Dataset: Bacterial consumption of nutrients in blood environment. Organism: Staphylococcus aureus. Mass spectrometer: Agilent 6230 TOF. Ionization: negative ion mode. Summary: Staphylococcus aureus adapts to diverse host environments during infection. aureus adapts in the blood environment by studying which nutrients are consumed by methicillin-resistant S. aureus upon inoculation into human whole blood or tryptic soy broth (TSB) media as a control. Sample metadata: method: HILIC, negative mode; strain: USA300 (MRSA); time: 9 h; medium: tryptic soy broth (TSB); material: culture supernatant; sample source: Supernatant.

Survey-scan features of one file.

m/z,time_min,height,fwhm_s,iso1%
124.998,2.90,1.6e4,66,-
312.060,2.90,1.4e4,11,-
456.845,2.90,1.3e4,38,-
674.781,2.90,1.1e4,20,-
524.169,2.90,8.5e3,11,-
772.758,2.90,7.5e3,24,-
284.915,2.90,5.6e3,39,-
280.052,2.90,5.4e3,10,-
539.138,2.90,5.3e3,13,-
246.064,2.92,3.2e4,12,-
234.036,2.92,1.8e4,10,-
336.886,2.92,1.7e4,52,-
154.967,2.92,1.1e4,106,-
515.139,2.92,7.5e3,16,-
353.083,2.92,7.1e3,25,-
696.762,2.92,5.7e3,28,-
525.246,2.92,5.6e3,9,-
248.056,2.94,1.0e4,9,-
448.082,2.94,6.1e3,10,-
367.096,2.94,5.8e3,15,-
209.029,2.95,4.8e4,44,12
279.048,2.95,4.5e4,11,-
611.266,2.95,3.8e4,14,37
295.015,2.95,3.0e4,13,-
765.211,2.95,2.8e4,15,32
295.060,2.95,1.9e4,15,-
787.193,2.95,1.9e4,16,37
308.090,2.95,1.7e4,13,-
885.169,2.95,1.3e4,16,34
423.136,2.95,1.2e4,18,-
689.217,2.95,1.1e4,16,39
371.115,2.95,1.1e4,12,-
576.804,2.95,9.9e3,38,-
907.149,2.95,9.4e3,16,-
462.173,2.95,9.0e3,16,-
471.116,2.95,8.9e3,17,-
1005.126,2.95,8.8e3,15,-
571.252,2.95,7.1e3,10,-
492.183,2.95,6.8e3,28,-
397.086,2.95,6.6e3,13,-
126.996,2.95,5.6e3,39,-
507.260,2.95,5.6e3,13,-
387.134,2.97,7.6e3,7,-
297.079,2.97,7.1e3,9,-
453.135,2.97,6.4e3,12,-
356.007,2.97,6.4e3,9,-
445.102,2.97,6.0e3,14,-
111.007,2.97,5.8e3,40,-
169.833,2.97,5.7e3,32,-
573.245,2.97,5.7e3,10,-
377.086,2.97,5.7e3,12,-
196.028,2.97,5.7e3,12,-
244.066,2.99,2.0e4,14,-
526.126,2.99,1.5e4,13,28
140.931,2.99,1.4e4,98,-
644.286,2.99,9.0e3,12,-
809.173,2.99,8.5e3,16,-
1021.604,2.99,7.4e3,14,-
513.209,2.99,6.5e3,4,-
556.149,2.99,5.4e3,28,-
298.044,3.00,2.6e4,11,-
659.952,3.00,2.1e4,16,-
540.147,3.00,1.1e4,8,-
193.025,3.00,1.1e4,50,-
418.004,3.00,8.5e3,10,-
457.111,3.00,8.2e3,11,-
627.221,3.00,7.4e3,14,-
496.146,3.00,7.0e3,22,-
929.132,3.00,5.6e3,9,-
81.978,3.02,4.0e4,78,-
236.044,3.02,2.6e4,12,-
441.103,3.02,2.2e4,24,-
200.065,3.02,9.5e3,12,-
914.305,3.02,7.2e3,11,49
309.082,3.02,5.8e3,6,-
373.062,3.02,5.6e3,14,-
539.993,3.04,2.0e4,17,19
564.207,3.04,1.3e4,14,-
545.117,3.04,1.1e4,10,-
496.240,3.04,9.9e3,15,-
456.152,3.04,9.2e3,8,-
779.912,3.04,8.3e3,17,-
1037.992,3.04,6.4e3,28,-
463.998,3.05,1.8e4,22,-
83.975,3.05,1.5e4,78,-
308.096,3.05,1.5e4,19,-
681.935,3.05,1.2e4,22,-
540.158,3.05,1.2e4,15,-
580.200,3.05,1.1e4,17,51
457.100,3.05,9.3e3,12,-
181.022,3.05,8.6e3,69,-
603.249,3.05,8.2e3,13,-
512.232,3.05,7.2e3,13,-
350.039,3.05,7.0e3,9,-
454.130,3.05,5.3e3,7,-
504.154,3.07,6.0e3,5,-
240.992,3.07,5.9e3,10,-
959.986,3.07,5.8e3,61,-
264.067,3.07,5.8e3,7,-
482.223,3.09,2.9e4,17,35
434.143,3.09,1.3e4,17,-
689.087,3.09,1.1e4,15,39
311.167,3.09,1.1e4,55,-
412.028,3.09,8.1e3,32,-
801.894,3.09,7.9e3,20,-
171.064,3.09,6.4e3,101,-
84.976,3.09,5.8e3,64,-
501.127,3.09,5.3e3,15,-
436.140,3.09,5.2e3,15,-
561.975,3.10,2.1e4,21,-
303.086,3.10,1.3e4,26,-
518.200,3.10,1.3e4,19,-
583.957,3.10,1.3e4,23,-
703.916,3.10,1.0e4,21,-
275.067,3.10,9.3e3,12,-
397.096,3.10,7.4e3,6,-
182.030,3.10,7.1e3,19,-
565.213,3.10,5.5e3,18,-
372.210,3.10,5.4e3,5,-
364.164,3.12,2.0e4,14,-
466.229,3.12,1.5e4,14,34
328.185,3.12,9.5e3,34,-
521.955,3.12,9.0e3,29,-
248.041,3.12,6.0e3,11,-
672.188,3.12,5.7e3,13,-
641.916,3.12,5.3e3,14,-
699.187,3.14,4.3e4,20,31
402.000,3.14,1.2e4,33,-
264.064,3.14,7.6e3,5,-
828.229,3.14,7.5e3,28,-
410.155,3.14,7.4e3,5,-
301.059,3.14,6.7e3,26,-
187.004,3.14,6.5e3,27,-
197.807,3.14,6.4e3,35,-
520.196,3.14,5.9e3,24,-
823.875,3.14,5.8e3,20,-
448.081,3.14,5.4e3,8,-
567.185,3.15,1.1e4,45,-
388.078,3.15,7.9e3,7,-
371.107,3.15,6.3e3,5,-
223.045,3.15,6.1e3,32,-
653.317,3.15,5.5e3,17,-
373.062,3.15,5.4e3,5,-
350.097,3.17,2.3e4,28,-
386.080,3.17,1.7e4,6,-
502.178,3.17,6.6e3,8,-
275.063,3.19,1.1e4,5,-
327.129,3.20,3.4e4,24,-
478.169,3.20,1.9e4,23,-
505.183,3.20,1.4e4,25,-
333.096,3.20,1.0e4,13,-
252.907,3.20,9.6e3,51,-
512.108,3.20,9.1e3,33,-
513.219,3.20,8.3e3,10,-
274.885,3.20,8.2e3,59,-
850.342,3.20,8.2e3,15,-
906.457,3.20,7.5e3,17,62
451.131,3.20,7.4e3,11,-
269.123,3.20,7.3e3,11,-
588.254,3.20,7.2e3,50,-
403.139,3.20,6.2e3,13,-
653.308,3.20,5.6e3,10,-
509.086,3.20,5.5e3,6,-
409.115,3.22,2.3e4,24,-
256.060,3.22,1.1e4,9,-
456.169,3.22,1.0e4,18,-
315.045,3.22,6.9e3,11,-
543.220,3.22,6.6e3,11,-
166.973,3.22,5.9e3,7,-
506.172,3.22,5.7e3,10,-
178.025,3.22,5.7e3,10,-
512.200,3.24,1.3e4,18,-
513.210,3.24,7.7e3,14,-
243.058,3.24,6.5e3,17,-
909.467,3.24,6.2e3,28,-
639.303,3.24,6.0e3,13,-
506.179,3.24,5.4e3,11,-
751.362,3.25,3.7e4,15,37
154.927,3.25,1.9e4,84,-
373.133,3.25,1.7e4,22,-
849.339,3.25,1.7e4,16,-
602.214,3.25,1.7e4,27,-
136.972,3.25,1.6e4,63,-
155.864,3.25,1.6e4,55,-
229.044,3.25,1.5e4,15,-
301.139,3.25,1.4e4,22,-
1060.567,3.25,1.3e4,25,59
469.204,3.25,1.2e4,19,-
448.160,3.25,1.2e4,19,-
313.112,3.25,1.1e4,38,-
730.254,3.25,9.4e3,29,-
353.143,3.25,9.3e3,14,-
603.244,3.25,9.2e3,26,-
428.150,3.25,7.4e3,19,-
543.234,3.25,7.3e3,22,-
464.142,3.25,6.9e3,4,-
273.053,3.25,6.6e3,13,-
231.049,3.25,6.3e3,10,-
261.067,3.25,6.1e3,8,-
418.150,3.25,5.9e3,5,-
